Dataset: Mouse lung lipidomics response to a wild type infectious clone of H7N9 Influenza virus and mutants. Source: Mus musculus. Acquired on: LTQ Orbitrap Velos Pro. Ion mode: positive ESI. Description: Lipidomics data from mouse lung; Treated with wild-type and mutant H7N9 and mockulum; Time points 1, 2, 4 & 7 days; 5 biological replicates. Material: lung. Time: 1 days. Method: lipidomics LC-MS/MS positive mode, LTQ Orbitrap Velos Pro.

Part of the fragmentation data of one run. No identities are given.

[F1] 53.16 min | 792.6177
ProductMz: 183.994,651.551,734.626
abundance: 240,999,732

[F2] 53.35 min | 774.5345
ProductMz: 183.995,385.298,390.258,392.280,633.575,714.536,715.502,730.585,731.592,756.590
abundance: 74,347,999,97,62,90,138,60,80,183

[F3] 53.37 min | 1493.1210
ProductMz: 574.555,698.639,699.634,734.634,735.652,748.744,749.745,750.773,756.678,757.687,758.697,759.650,760.649,772.750,773.750,917.820,918.752,941.723,942.772,1125.772,1434.255
abundance: 59,95,73,521,553,95,127,47,166,410,999,852,57,84,64,43,68,47,55,54,92

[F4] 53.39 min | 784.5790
ProductMz: 183.979,184.856,724.543,725.544
abundance: 999,41,255,113

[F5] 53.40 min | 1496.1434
ProductMz: 734.643,735.652,736.656,748.692,749.725,750.718,760.666,761.678,762.686,774.771,775.716,776.671,944.764,945.826,1128.254,1129.252,1437.300
abundance: 606,863,425,88,131,72,529,999,555,75,171,75,52,43,42,88,113

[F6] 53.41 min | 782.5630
ProductMz: 183.992,599.563,722.807,723.547
abundance: 248,181,57,999

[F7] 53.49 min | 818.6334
ProductMz: 183.994,633.628,677.629,758.620,759.576,760.634
abundance: 188,208,999,123,108,252

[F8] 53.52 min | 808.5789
ProductMz: 184.036,184.923,623.610,667.655,748.602,749.611,790.676
abundance: 999,44,99,129,162,155,138

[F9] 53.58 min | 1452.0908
ProductMz: 692.640,718.622,732.690,734.747,735.689,748.733,901.741,917.796,1393.339
abundance: 49,999,124,680,46,104,43,50,43

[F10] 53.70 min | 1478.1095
ProductMz: 718.645,734.609,735.645,743.719,744.629,748.671,758.738,760.638,917.758,1419.265
abundance: 201,463,52,54,999,100,80,131,98,49

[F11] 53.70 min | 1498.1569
ProductMz: 124.999,184.072,185.076,186.077
abundance: 46,999,219,108

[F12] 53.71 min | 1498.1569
ProductMz: 734.604,735.653,736.672,737.640,738.691,748.617,749.745,750.656,751.684,760.642,761.686,762.659,763.676,764.663,775.777,776.717,777.685,918.701,919.750,920.813,945.755,946.761,1131.130,1438.318,1439.268
abundance: 289,718,959,647,183,40,107,140,96,215,616,999,762,259,97,146,93,42,59,42,89,55,66,46,135

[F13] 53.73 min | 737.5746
ProductMz: 184.072,185.076,186.077
abundance: 999,352,281

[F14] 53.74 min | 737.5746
ProductMz: 184.020,185.014,186.012,187.004
abundance: 999,424,322,49

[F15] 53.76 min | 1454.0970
ProductMz: 693.733,718.668,719.763,720.642,733.744,734.664,735.721,736.782,748.787,762.897,903.874,917.913,918.764,1395.278
abundance: 71,86,362,961,87,999,188,146,186,43,83,132,49,131

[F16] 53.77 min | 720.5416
ProductMz: 184.008,551.540,577.594,578.615,579.588
abundance: 456,429,106,147,999

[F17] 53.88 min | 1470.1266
ProductMz: 734.655,735.636,736.645,748.662,749.657,750.679,918.749,919.801,1411.213
abundance: 580,999,535,78,147,95,63,52,58

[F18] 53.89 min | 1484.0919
ProductMz: 704.792,734.711,736.737,737.656,748.774,749.685,750.683,763.808,764.661,918.641,1243.089,1421.786,1425.433,1438.041,1440.327
abundance: 43,648,91,41,225,346,999,64,67,47,73,92,42,43,41

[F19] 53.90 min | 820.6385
ProductMz: 184.015,478.450,564.371,635.682,651.583,677.756,678.635,679.689,749.820,760.688,761.625,762.648,782.682,802.629
abundance: 977,106,82,106,420,46,121,999,68,54,178,637,50,114

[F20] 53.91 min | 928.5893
ProductMz: 294.275,346.131,577.487,604.752,710.476,723.857,734.561,745.862,766.401,782.714,783.442,793.883,814.692,836.803,868.515,869.738,883.701,885.000,892.783,910.832,911.862
abundance: 50,119,43,50,138,99,63,93,42,999,46,46,45,44,41,41,79,59,71,292,59

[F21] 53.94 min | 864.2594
ProductMz: 104.106,146.981,184.072,185.076,237.077,285.006,355.070,359.020,577.519,599.497,723.490
abundance: 198,132,999,116,50,41,89,46,51,174,102

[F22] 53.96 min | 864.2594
ProductMz: 184.042,267.019,281.032,341.117,355.056,371.090,429.128,445.129,503.131,519.089,577.091,782.664,815.167,829.176,846.704
abundance: 63,79,149,106,999,174,248,234,297,95,186,350,795,276,45

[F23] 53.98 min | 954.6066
ProductMz: 245.261,328.153,348.272,372.059,429.205,431.342,504.287,569.716,612.809,636.615,644.440,677.872,708.542,709.690,732.584,734.618,760.641,761.725,814.105,819.791,864.719,869.632,894.644,895.744,899.100,919.674,936.089,936.912
abundance: 137,172,308,212,123,147,163,244,247,241,146,128,125,147,251,132,255,134,194,180,171,133,357,149,220,268,142,999

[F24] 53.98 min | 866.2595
ProductMz: 267.001,281.066,282.100,341.146,343.140,355.103,356.103,357.082,371.166,372.205,373.119,429.180,430.151,431.155,445.258,446.127,447.169,503.141,504.247,505.183,521.156,578.024,579.229,783.716,784.749,815.658,817.154,831.353
abundance: 46,121,68,65,50,581,310,436,110,73,97,113,65,149,117,68,134,105,112,182,50,49,132,116,80,60,999,362

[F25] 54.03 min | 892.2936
ProductMz: 266.961,281.053,341.057,355.098,371.073,429.117,445.156,503.060,519.205,577.300,756.767,814.450,815.347,829.342,874.811
abundance: 88,170,131,999,178,281,278,242,91,94,43,74,386,228,52

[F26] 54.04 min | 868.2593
ProductMz: 281.103,282.123,283.160,355.096,356.069,357.082,358.084,359.148,373.214,374.131,429.177,430.101,431.221,432.249,433.214,447.148,449.230,505.104,506.200,507.194,581.306,683.790,783.758,818.069,818.753,819.356,832.534,833.324
abundance: 89,82,66,251,321,507,244,158,104,72,72,61,84,68,66,99,79,127,84,161,111,129,75,92,164,999,63,354

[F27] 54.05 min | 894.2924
ProductMz: 266.965,281.018,282.132,283.071,341.058,355.061,356.081,357.064,371.123,373.097,429.088,430.132,431.149,445.189,446.171,447.106,503.204,504.142,505.165,519.145,577.871,579.218,709.704,816.220,817.205,831.184,838.536,876.362
abundance: 145,214,103,82,175,999,539,622,141,148,181,179,158,157,154,131,132,111,429,118,172,140,112,143,802,573,85,94

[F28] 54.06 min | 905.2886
ProductMz: 353.122,354.288,478.335,479.434,603.699,627.774,635.448,636.882,649.482,666.953,719.683,734.634,758.770,763.047,772.521,780.647,782.627,806.169,823.972,824.574,827.849,841.897,844.599,845.681,861.667,886.944,887.916,888.782
abundance: 225,194,251,243,237,227,169,211,179,186,223,157,169,235,149,129,144,203,134,206,152,135,216,254,130,794,999,320

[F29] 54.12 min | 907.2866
ProductMz: 340.999,355.051,356.104,390.323,429.109,430.315,478.426,504.436,635.631,647.620,654.558,657.447,662.565,696.703,748.761,778.151,783.559,810.860,821.677,830.300,843.939,846.027,848.464,862.466,872.017,888.651,889.818,890.891
abundance: 278,180,287,156,999,475,158,213,123,124,175,133,151,271,267,153,194,168,177,157,229,190,175,141,132,287,944,205

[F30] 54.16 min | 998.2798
ProductMz: 251.018,266.977,280.993,297.076,340.974,355.039,371.134,429.090,445.125,503.193,519.226,961.477,963.107,963.777
abundance: 43,51,151,56,164,229,172,422,135,333,44,42,999,47

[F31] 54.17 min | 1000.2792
ProductMz: 267.078,281.110,283.106,341.039,342.936,355.143,356.095,357.077,429.149,430.186,431.146,447.198,503.397,504.247,505.271,687.977,949.090,963.338,964.620,965.342
abundance: 43,87,47,96,41,180,45,125,262,60,188,61,82,59,170,44,79,75,247,999

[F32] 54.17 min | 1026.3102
ProductMz: 249.006,252.022,267.098,281.171,282.090,297.254,341.078,342.030,355.094,356.217,371.219,372.114,416.205,429.161,430.132,445.209,446.174,503.219,504.260,505.438,520.174,594.244,734.873,819.251,962.512,963.691,964.440,1010.248
abundance: 62,76,201,502,487,62,366,349,639,444,374,257,92,999,822,378,233,579,855,63,139,73,71,61,60,187,470,66

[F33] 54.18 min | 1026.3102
ProductMz: 249.072,267.080,281.083,325.074,341.001,355.165,371.180,429.136,445.151,502.578,503.197,519.292,962.460,963.330
abundance: 40,117,464,70,312,460,327,999,321,99,640,62,73,251

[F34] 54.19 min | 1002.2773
ProductMz: 222.190,281.099,282.250,283.077,342.171,343.144,355.151,356.143,357.129,371.168,373.215,374.025,429.122,430.171,431.151,432.138,433.057,503.292,504.193,505.217,506.228,507.194,644.616,966.440,967.380,970.840,983.775,985.018
abundance: 53,192,61,197,88,56,101,106,142,152,60,55,93,128,227,103,75,113,52,275,159,202,65,201,999,76,62,148

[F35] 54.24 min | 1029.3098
ProductMz: 266.973,281.016,282.126,283.072,341.067,343.013,355.138,356.026,357.116,358.165,371.191,372.128,373.138,415.157,429.208,430.027,431.146,432.063,446.214,447.189,448.284,503.224,504.138,505.331,506.141,552.873,580.218,966.293
abundance: 196,450,431,445,659,150,980,516,433,219,246,230,206,285,813,742,690,223,284,196,160,386,999,925,885,145,215,522

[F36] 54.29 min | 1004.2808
ProductMz: 281.016,309.328,967.622,968.698,969.350
abundance: 223,352,280,382,999

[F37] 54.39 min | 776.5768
ProductMz: 184.049,364.301,387.328,388.328,390.336,392.310,413.348,416.338,635.641,758.644
abundance: 290,83,343,62,999,49,49,105,86,323

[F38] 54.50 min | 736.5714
ProductMz: 184.072,185.076,186.077
abundance: 999,244,108

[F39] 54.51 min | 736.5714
ProductMz: 184.035,185.031,186.046
abundance: 999,325,107

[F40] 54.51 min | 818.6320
ProductMz: 184.133,633.769,677.693,760.059,760.690
abundance: 67,101,226,69,999

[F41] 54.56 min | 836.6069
ProductMz: 184.038,185.116,341.091,343.083,355.110,356.093,357.088,371.142,372.118,373.105,429.103,430.131,431.193,445.151,446.136,447.161,651.622,775.686,776.723,777.674
abundance: 999,75,64,42,80,59,53,116,67,124,95,53,85,103,69,143,791,41,213,43

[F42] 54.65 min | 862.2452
ProductMz: 184.081,208.003,267.031,281.132,341.115,355.085,371.115,429.196,445.098,447.217,504.342,519.424,548.482,554.432,605.409,655.830,676.744,677.694,679.667,760.834,774.708,775.636,801.680,802.737,803.723,805.630,843.801,844.865
abundance: 999,59,61,80,222,295,386,381,517,50,74,60,47,47,87,90,116,202,43,71,105,108,114,86,79,72,147,172

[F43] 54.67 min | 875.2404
ProductMz: 184.099,221.975,292.092,478.335,479.487,504.525,506.490,578.898,601.613,618.384,619.559,622.406,689.570,690.804,691.538,692.460,756.710,783.797,787.625,813.712,814.709,815.601,816.658,829.865,838.754,839.731,856.692,857.729
abundance: 405,106,704,211,212,125,142,105,128,335,133,180,429,269,167,206,305,92,158,135,993,662,400,215,101,126,999,648

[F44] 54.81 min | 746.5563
ProductMz: 184.043,577.602,603.667,604.669,605.625,703.531
abundance: 130,55,85,144,999,76

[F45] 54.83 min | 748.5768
ProductMz: 183.996,364.224,385.258,607.582,650.546,705.536,730.592
abundance: 999,713,312,96,66,148,122

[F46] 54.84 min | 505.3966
ProductMz: 123.153,235.266,251.272,267.247,281.122,282.084,283.055,313.245,361.394,373.304,375.433,389.368,393.298,403.487,417.185,431.523,445.282,446.360,447.341,455.472,459.420,460.411,469.493,486.718,487.571,488.445,489.224,496.766
abundance: 51,53,55,86,130,66,205,55,83,60,51,71,108,70,110,68,204,175,288,60,104,307,117,71,999,329,75,87

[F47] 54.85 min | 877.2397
ProductMz: 184.121,217.251,300.008,475.475,478.500,479.323,504.507,505.453,506.541,532.389,534.423,560.359,561.346,577.675,605.652,677.551,691.704,736.036,757.672,760.825,774.753,804.889,813.765,816.709,817.608,819.743,858.688,859.819
abundance: 297,119,561,141,999,328,559,694,133,220,175,874,505,344,119,141,134,133,183,166,128,143,250,554,686,152,310,734

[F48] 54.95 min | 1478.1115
ProductMz: 115.130,124.999,142.866,173.218,175.110,184.072,244.055,287.991,367.794,435.105,453.297,484.873,538.403,688.326,692.264,726.277,829.670,946.610,1043.772,1243.958,1247.768,1298.090,1337.193,1434.961
abundance: 49,121,51,59,49,999,50,61,51,47,51,56,53,52,54,49,53,62,48,64,52,172,66,57

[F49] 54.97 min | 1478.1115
ProductMz: 482.258,549.400,697.606,718.611,720.936,732.696,734.728,744.586,745.358,758.766,760.608,762.795,770.699,774.965,846.884,855.145,875.968,876.643,915.002,918.079,932.864,943.963,968.814,1342.088,1402.339,1419.091,1434.263,1460.249
abundance: 69,61,56,999,56,66,415,979,69,89,404,251,115,294,133,56,114,151,66,198,78,55,65,127,99,145,69,160

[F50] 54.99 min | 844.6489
ProductMz: 184.003,504.503,588.368,657.691,658.803,659.748,703.607,759.608,784.805,785.606,786.761,826.694
abundance: 199,45,48,45,71,999,433,44,63,181,144,268

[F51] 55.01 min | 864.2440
ProductMz: 184.033,185.030,266.972,283.276,355.050,371.265,372.173,373.135,429.116,430.109,431.114,445.146,447.247,577.397,657.806,678.725,679.647,763.644,765.690,776.642,782.605,783.714,804.479,805.731,815.114,829.124,845.813,846.715
abundance: 512,90,55,76,153,68,80,72,126,73,99,125,98,109,62,117,87,76,105,72,999,63,144,208,105,77,84,88
